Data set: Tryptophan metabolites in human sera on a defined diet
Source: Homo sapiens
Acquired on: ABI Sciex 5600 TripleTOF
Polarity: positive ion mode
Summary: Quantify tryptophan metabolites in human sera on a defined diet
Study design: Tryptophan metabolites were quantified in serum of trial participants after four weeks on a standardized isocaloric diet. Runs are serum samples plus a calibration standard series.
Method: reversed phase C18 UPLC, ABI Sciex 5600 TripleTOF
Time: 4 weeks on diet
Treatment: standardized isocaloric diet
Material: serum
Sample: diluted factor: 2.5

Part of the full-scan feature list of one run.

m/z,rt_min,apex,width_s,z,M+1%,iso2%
354.364,0.19,3.5e2,16,-,-,-
117.970,0.19,2.6e2,9,-,-,-
113.141,0.19,1.8e2,14,-,-,-
369.393,0.19,1.8e2,16,-,-,-
102.021,0.19,1.2e2,16,-,-,-
123.053,0.19,5.8e1,16,-,-,-
138.987,0.27,9.9e1,16,-,-,-
235.967,0.27,8.7e1,12,-,-,-
371.354,0.27,8.5e1,14,-,-,-
195.121,0.27,7.8e1,18,-,-,-
97.072,0.27,7.1e1,14,-,-,-
174.095,0.27,6.4e1,12,-,-,-
257.277,0.27,5.2e1,14,-,-,-
158.170,0.27,4.5e1,14,-,-,-
99.090,0.27,4.0e1,23,-,-,-
220.202,0.31,1.0e2,18,-,-,-
153.106,0.31,8.9e1,18,-,-,-
166.975,0.31,3.5e1,14,-,-,-
197.980,0.35,7.6e1,28,-,-,-
170.097,0.35,6.8e1,28,-,-,-
365.326,0.35,5.2e1,14,-,-,-
144.972,0.35,4.9e1,28,-,-,-
200.093,0.39,7.3e1,23,-,-,-
68.998,0.39,3.7e1,21,-,-,-
131.093,0.39,3.5e1,21,-,-,-
202.127,0.42,2.3e2,11,-,-,-
152.083,0.42,2.2e2,14,-,-,-
239.118,0.42,1.9e2,16,-,-,-
383.337,0.42,1.7e2,16,-,-,-
155.194,0.42,1.5e2,18,-,-,-
127.159,0.42,1.5e2,11,-,-,-
151.936,0.42,1.4e2,16,-,-,-
241.908,0.42,1.3e2,14,-,-,-
158.130,0.42,1.3e2,14,-,-,-
281.081,0.42,1.3e2,30,-,-,-
206.044,0.42,1.3e2,11,-,-,-
183.129,0.42,1.2e2,18,-,-,-
191.954,0.42,1.2e2,21,-,-,-
144.079,0.42,1.2e2,32,-,-,-
107.094,0.42,1.0e2,14,-,-,-
261.175,0.42,9.3e1,23,-,-,-
297.113,0.42,8.4e1,23,-,-,-
260.967,0.42,8.4e1,11,-,-,-
374.139,0.42,7.7e1,18,-,-,-
172.993,0.42,7.6e1,18,-,-,-
215.146,0.42,7.6e1,28,-,-,-
104.016,0.42,7.2e1,16,-,-,-
121.040,0.42,5.0e1,16,-,-,-
171.096,0.46,6.5e1,28,-,-,-
103.967,0.46,3.6e1,14,-,-,-
75.950,0.46,2.2e1,18,-,-,-
369.395,0.50,6.8e2,12,-,-,-
115.974,0.50,3.6e2,34,-,-,-
162.012,0.50,3.3e2,11,-,-,-
225.981,0.50,2.9e2,16,-,-,-
262.883,0.50,2.9e2,11,-,-,-
131.979,0.50,2.5e2,14,-,-,-
141.176,0.50,2.4e2,14,-,-,-
466.505,0.50,2.2e2,25,-,-,-
156.114,0.50,2.2e2,14,-,-,-
167.122,0.50,2.0e2,25,-,-,-
110.969,0.50,1.8e2,16,-,-,-
297.286,0.50,1.8e2,9,-,-,-
179.002,0.50,1.8e2,11,-,-,-
223.928,0.50,1.8e2,9,-,-,-
270.304,0.50,1.7e2,12,-,-,-
128.078,0.50,1.5e2,32,-,-,-
210.959,0.50,1.5e2,14,-,-,-
221.140,0.50,1.3e2,14,-,-,-
93.076,0.50,1.3e2,14,-,-,-
169.209,0.50,1.2e2,18,-,-,-
170.112,0.50,1.1e2,16,-,-,-
395.371,0.50,1.1e2,25,-,-,-
129.065,0.50,1.1e2,37,-,-,-
144.116,0.50,1.1e2,25,-,-,-
141.995,0.50,8.7e1,16,-,-,-
185.004,0.50,8.0e1,23,-,-,-
143.095,0.50,7.0e1,21,-,-,-
77.044,0.50,5.2e1,21,-,-,-
132.015,0.50,5.1e1,16,-,-,-
109.085,0.50,4.6e1,37,-,-,-
163.127,0.54,7.5e1,28,-,-,-
358.240,0.54,7.1e1,18,-,-,-
147.965,0.54,3.5e1,23,-,-,-
465.497,0.58,2.6e2,21,-,-,-
85.107,0.58,1.5e2,18,-,-,-
141.080,0.58,1.1e2,16,-,-,-
124.051,0.58,8.2e1,12,-,-,-
133.939,0.58,6.6e1,16,-,-,-
158.133,0.58,6.5e1,14,-,-,-
125.106,0.58,6.5e1,14,-,-,-
84.003,0.58,6.2e1,23,-,-,-
125.978,0.58,4.7e1,14,-,-,-
83.066,0.58,4.6e1,18,-,-,-
53.021,0.62,7.8e2,9,-,-,-
68.986,0.62,2.6e2,9,-,-,-
62.028,0.62,1.5e2,9,-,-,-
191.124,0.62,5.5e1,21,-,-,-
153.072,0.62,4.5e1,32,-,-,-
194.099,0.62,4.3e1,23,-,-,-
136.033,0.62,4.0e1,16,-,-,-
182.136,0.62,3.9e1,16,-,-,-
112.016,0.65,6.0e2,9,-,-,-
111.019,0.65,5.6e2,9,-,-,-
114.997,0.65,2.2e2,9,-,-,-
373.148,0.65,1.7e2,14,-,-,-
86.999,0.65,1.6e2,14,-,-,-
220.205,0.65,1.5e2,18,-,-,-
125.997,0.65,1.3e2,18,-,-,-
381.322,0.65,1.1e2,14,-,-,-
84.086,0.69,6.7e2,9,-,-,-
140.081,0.69,2.0e2,11,-,-,-
115.096,0.69,1.6e2,11,-,-,-
295.182,0.69,8.8e1,9,-,-,-
275.192,0.69,8.4e1,16,-,-,-
239.187,0.69,7.8e1,18,-,-,-
205.176,0.69,6.4e1,28,-,-,-
355.097,0.73,8.4e2,16,-,-,-
335.162,0.73,8.2e2,18,1,32,-
476.961,0.73,8.0e2,9,-,-,-
413.314,0.73,5.8e2,18,-,-,-
189.178,0.73,5.0e2,14,-,-,-
169.111,0.73,4.9e2,25,-,-,-
472.042,0.73,4.0e2,18,-,-,-
410.965,0.73,4.0e2,7,-,-,-
424.944,0.73,3.9e2,9,-,-,-
203.073,0.73,3.5e2,11,-,-,-
287.100,0.73,3.5e2,16,-,-,-
214.077,0.73,3.1e2,16,-,-,-
220.108,0.73,3.1e2,14,1,19,-
268.056,0.73,3.0e2,14,-,-,-
161.143,0.73,2.7e2,16,-,-,-
158.107,0.73,2.4e2,7,-,-,-
239.114,0.73,2.2e2,34,-,-,-
157.095,0.73,2.1e2,7,-,-,-
309.199,0.73,2.0e2,11,-,-,-
187.076,0.73,2.0e2,23,-,-,-
350.070,0.73,1.9e2,14,-,-,-
381.067,0.73,1.5e2,14,-,-,-
356.948,0.73,1.4e2,11,-,-,-
198.124,0.73,1.2e2,14,-,-,-
177.108,0.73,1.2e2,11,-,-,-
201.093,0.73,9.6e1,9,-,-,-
235.125,0.73,8.5e1,14,-,-,-
256.989,0.73,7.6e1,9,-,-,-
271.006,0.73,5.2e1,11,-,-,-
395.084,0.77,4.1e2,14,-,-,-
393.128,0.77,3.2e2,14,-,-,-
235.081,0.77,2.9e2,21,-,-,-
421.319,0.77,1.2e2,14,-,-,-
172.074,0.77,5.1e1,23,-,-,-
393.341,0.81,2.0e2,21,-,-,-
185.060,0.81,1.1e2,18,-,-,-
190.931,0.81,8.4e1,9,-,-,-
166.063,0.81,4.2e1,18,-,-,-
313.070,0.85,7.6e2,16,-,-,-
258.927,0.88,7.4e2,12,-,-,-
462.914,0.88,5.6e2,12,-,-,-
226.262,0.88,5.3e2,14,-,-,-
429.598,0.88,4.0e2,12,-,-,-
259.091,0.88,3.6e2,14,-,-,-
343.063,0.88,3.4e2,14,-,-,-
179.108,0.88,3.3e2,16,-,-,-
449.063,0.88,3.1e2,14,-,-,-
158.483,0.88,2.6e2,14,-,-,-
207.071,0.88,2.1e2,18,-,-,-
122.935,0.88,2.0e2,12,-,-,-
312.948,0.88,1.1e2,12,-,-,-
108.957,0.88,1.0e2,12,-,-,-
168.078,0.88,9.4e1,16,-,-,-
279.158,0.88,9.1e1,12,-,-,-
202.087,0.88,5.1e1,12,-,-,-
263.041,0.96,7.6e2,7,-,-,-
298.087,0.96,4.1e2,18,-,-,-
331.245,0.96,2.5e2,11,-,-,-
177.104,0.96,2.1e2,18,-,-,-
200.087,0.96,1.6e2,18,-,-,-
182.095,0.96,1.5e2,18,-,-,-
138.066,1.00,7.6e2,14,-,-,-
248.100,1.00,7.2e2,7,-,-,-
145.063,1.00,3.2e2,14,-,-,-
186.130,1.04,7.8e2,9,-,-,-
166.099,1.04,7.0e2,11,-,-,-
370.115,1.04,6.2e2,7,-,-,-
85.034,1.04,2.6e2,16,-,-,-
109.038,1.04,1.3e2,9,-,-,-
148.109,1.08,3.4e2,7,-,-,-
249.135,1.08,2.9e2,14,-,-,-
120.075,1.08,2.9e2,11,-,-,-
219.069,1.08,2.6e2,9,-,-,-
129.081,1.11,3.9e2,9,-,-,-
355.110,1.11,2.9e2,16,-,-,-
341.138,1.11,2.7e2,18,-,-,-
129.066,1.11,1.6e2,12,-,-,-
373.141,1.11,1.3e2,11,-,-,-
113.973,1.11,1.1e2,12,-,-,-
183.128,1.11,8.4e1,18,-,-,-
96.968,1.15,3.8e2,7,-,-,-
130.978,1.15,3.6e2,9,-,-,-
158.975,1.15,3.3e2,14,-,-,-
112.965,1.15,2.5e2,14,-,-,-
56.053,1.15,1.4e2,14,-,-,-
80.055,1.15,1.4e2,12,-,-,-
128.079,1.15,1.4e2,23,-,-,-
84.966,1.15,1.1e2,16,-,-,-
102.063,1.19,5.1e2,11,-,-,-
62.993,1.19,3.5e2,7,-,-,-
247.120,1.19,2.7e2,16,-,-,-
175.131,1.19,1.9e2,16,-,-,-
172.113,1.19,1.1e2,14,-,-,-
157.113,1.19,1.1e2,16,-,-,-
235.194,1.19,8.8e1,14,-,-,-
166.103,1.19,7.4e1,7,-,-,-
163.128,1.23,1.2e2,18,-,-,-
122.107,1.23,1.2e2,14,-,-,-
199.189,1.23,1.0e2,14,-,-,-
166.073,1.27,7.7e2,9,-,-,-
152.070,1.27,6.5e2,11,-,-,-
113.044,1.27,5.9e2,11,-,-,-
211.091,1.27,2.2e2,11,-,-,-
201.106,1.27,2.1e2,16,-,-,-
292.134,1.27,1.9e2,21,-,-,-
95.056,1.27,1.6e2,14,-,-,-
222.022,1.27,9.2e1,7,-,-,-
307.077,1.34,3.4e2,14,-,-,-
215.038,1.34,2.8e2,7,-,-,-
176.083,1.34,1.3e2,11,-,-,-
129.029,1.34,1.1e2,7,-,-,-
258.990,1.34,1.0e2,14,-,-,-
175.008,1.34,8.1e1,14,-,-,-
84.050,1.38,6.5e2,9,-,-,-
87.106,1.38,6.3e2,14,-,-,-
154.098,1.38,2.3e2,14,-,-,-
256.994,1.38,1.8e2,11,-,-,-
146.094,1.38,1.2e2,11,-,-,-
131.703,1.38,1.0e2,14,-,-,-
374.106,1.38,9.8e1,11,-,-,-
134.119,1.38,8.1e1,11,-,-,-
153.071,1.38,7.1e1,12,-,-,-
170.098,1.38,6.7e1,18,-,-,-
131.128,1.38,6.3e1,18,-,-,-
120.092,1.38,5.8e1,14,-,-,-
239.027,1.38,5.5e1,16,-,-,-
224.020,1.38,4.8e1,11,-,-,-
115.085,1.38,3.9e1,25,-,-,-
109.072,1.38,3.9e1,16,-,-,-
205.180,1.38,2.5e1,14,-,-,-
185.105,1.42,6.3e1,16,-,-,-
119.097,1.42,3.8e1,16,-,-,-
284.129,1.50,1.6e2,12,-,-,-
180.120,1.50,1.3e2,9,-,-,-
188.147,1.50,7.0e1,14,-,-,-
135.056,1.50,6.7e1,39,-,-,-
123.127,1.50,3.7e1,51,-,-,-
269.116,1.54,5.1e2,16,-,-,-
225.280,1.54,4.7e2,11,-,-,-
152.070,1.54,4.6e2,9,-,-,-
353.360,1.54,3.6e2,30,-,-,-
306.112,1.54,3.4e2,9,-,-,-
155.195,1.54,2.6e2,16,-,-,-
290.190,1.54,2.1e2,14,-,-,-
465.503,1.54,2.1e2,12,-,-,-
231.108,1.54,1.9e2,21,-,-,-
128.077,1.54,1.8e2,18,-,-,-
395.373,1.54,1.6e2,16,-,-,-
212.112,1.54,1.5e2,18,-,-,-
169.212,1.54,1.4e2,14,-,-,-
281.078,1.54,1.3e2,16,-,-,-
95.056,1.54,1.3e2,14,-,-,-
114.064,1.54,1.3e2,12,-,-,-
111.127,1.54,1.2e2,12,-,-,-
152.047,1.54,1.2e2,16,-,-,-
159.129,1.54,1.2e2,23,-,-,-
374.142,1.54,1.1e2,9,-,-,-
85.108,1.54,9.5e1,11,-,-,-
141.080,1.54,8.8e1,30,-,-,-
221.209,1.54,8.5e1,39,-,-,-
143.096,1.54,8.2e1,16,-,-,-
257.202,1.54,7.4e1,28,-,-,-
125.071,1.54,7.0e1,21,-,-,-
142.099,1.54,6.8e1,46,-,-,-
156.079,1.54,6.4e1,21,-,-,-
314.184,1.54,6.1e1,18,-,-,-
129.103,1.54,5.2e1,23,-,-,-
105.043,1.54,3.5e1,48,-,-,-
139.015,1.57,1.2e2,23,-,-,-
111.017,1.57,8.5e1,30,-,-,-
101.031,1.57,8.5e1,25,-,-,-
211.164,1.57,8.3e1,30,-,-,-
195.138,1.57,6.3e1,25,-,-,-
162.089,1.57,5.3e1,18,-,-,-
77.045,1.57,3.3e1,12,-,-,-
258.160,1.65,7.5e1,18,-,-,-
74.064,1.65,7.4e1,30,-,-,-
108.089,1.65,4.0e1,34,-,-,-
136.052,1.69,7.5e2,11,-,-,-
118.095,1.69,7.0e2,9,-,-,-
391.328,1.69,5.3e2,14,-,-,-
369.392,1.69,5.2e2,18,-,-,-
115.048,1.69,4.3e2,16,-,-,-
149.037,1.69,4.3e2,21,-,-,-
139.123,1.69,3.8e2,14,-,-,-
141.176,1.69,3.5e2,11,-,-,-
110.069,1.69,3.4e2,21,-,-,-
144.115,1.69,3.2e2,18,-,-,-
118.133,1.69,3.2e2,11,-,-,-
91.061,1.69,3.1e2,16,-,-,-
127.050,1.69,2.7e2,39,-,-,-
113.141,1.69,2.3e2,14,-,-,-
145.063,1.69,2.3e2,9,-,-,-
59.052,1.69,2.0e2,60,-,-,-
297.287,1.69,1.8e2,16,-,-,-
220.204,1.69,1.6e2,67,-,-,-
96.051,1.69,1.6e2,16,-,-,-
85.034,1.69,1.5e2,18,-,-,-
167.124,1.69,1.4e2,11,-,-,-
253.206,1.69,1.3e2,16,-,-,-
114.100,1.69,1.1e2,44,-,-,-
99.124,1.69,1.1e2,23,-,-,-
97.071,1.69,1.1e2,18,-,-,-
93.076,1.69,1.0e2,16,-,-,-
355.108,1.73,1.6e2,23,-,-,-
60.048,1.73,1.6e2,53,-,-,-
87.050,1.73,1.3e2,28,-,-,-
279.123,1.73,1.3e2,51,-,-,-
169.114,1.73,1.2e2,21,-,-,-
154.064,1.73,1.1e2,23,-,-,-
53.847,1.73,7.2e1,55,-,-,-
206.138,1.73,7.1e1,18,-,-,-
230.162,1.73,6.9e1,18,-,-,-
270.308,1.73,6.9e1,37,-,-,-
193.141,1.73,6.6e1,23,-,-,-
163.126,1.73,6.4e1,30,-,-,-
235.123,1.73,5.4e1,21,-,-,-
224.091,1.73,5.1e1,23,-,-,-
135.090,1.73,4.2e1,28,-,-,-
168.085,1.73,4.0e1,11,-,-,-
165.106,1.73,3.3e1,28,-,-,-
163.054,1.73,2.4e1,23,-,-,-
129.081,1.77,7.1e2,37,-,-,-
225.280,1.77,4.1e2,14,-,-,-
313.179,1.77,2.8e2,11,-,-,-
335.164,1.77,2.2e2,11,-,-,-
241.278,1.77,2.2e2,16,-,-,-
465.494,1.77,2.0e2,14,-,-,-
90.061,1.77,1.7e2,9,-,-,-
257.274,1.77,1.1e2,14,-,-,-
115.097,1.77,1.1e2,25,-,-,-
121.110,1.77,6.4e1,39,-,-,-
188.075,1.77,6.3e1,14,-,-,-
150.069,1.77,5.7e1,14,-,-,-
239.261,1.77,5.5e1,18,-,-,-
146.950,1.77,4.2e1,39,-,-,-
235.192,1.80,9.4e1,21,-,-,-
368.348,1.80,6.5e1,21,-,-,-
182.097,1.80,5.7e1,25,-,-,-
101.068,1.80,5.3e1,21,-,-,-
171.166,1.80,4.8e1,11,-,-,-
131.129,1.80,4.5e1,14,-,-,-
160.076,1.80,3.1e1,34,-,-,-
155.096,1.84,5.4e2,12,-,-,-
109.085,1.84,3.4e2,14,-,-,-
111.091,1.84,7.4e1,11,-,-,-
177.073,1.84,7.1e1,14,-,-,-
121.039,1.84,6.2e1,39,-,-,-
158.168,1.84,4.7e1,25,-,-,-
128.081,1.88,7.5e2,9,-,-,-
100.083,1.88,2.0e2,39,-,-,-
271.120,1.88,1.4e2,16,-,-,-
192.051,1.88,1.2e2,23,-,-,-
122.106,1.88,8.8e1,28,-,-,-
200.092,1.88,6.2e1,21,-,-,-
203.200,1.88,4.1e1,12,-,-,-
133.040,1.88,3.9e1,32,-,-,-
57.036,1.88,3.4e1,21,-,-,-
221.176,1.88,3.4e1,11,-,-,-
55.057,1.88,2.5e1,23,-,-,-
173.096,1.92,1.7e2,39,-,-,-
167.089,1.92,1.1e2,14,-,-,-
146.094,1.92,9.9e1,11,-,-,-
180.082,1.92,9.5e1,11,-,-,-
156.116,1.92,7.1e1,62,-,-,-
151.125,1.92,7.0e1,48,-,-,-
107.094,1.92,5.9e1,46,-,-,-
169.079,1.92,4.2e1,21,-,-,-
172.149,1.92,4.1e1,32,-,-,-
354.363,1.96,3.7e1,23,-,-,-
62.994,1.96,3.4e1,21,-,-,-
352.348,2.00,6.4e2,7,-,-,-
371.140,2.00,6.3e2,11,1,39,-
297.287,2.00,4.5e2,14,-,-,-
130.060,2.00,4.4e2,9,-,-,-
133.941,2.00,3.0e2,32,-,-,-
149.106,2.00,3.0e2,18,-,-,-
219.196,2.00,2.8e2,11,-,-,-
123.065,2.00,2.7e2,23,-,-,-
355.104,2.00,2.7e2,11,-,-,-
148.110,2.00,2.4e2,7,-,-,-
80.055,2.00,2.4e2,48,-,-,-
135.938,2.00,2.4e2,14,-,-,-
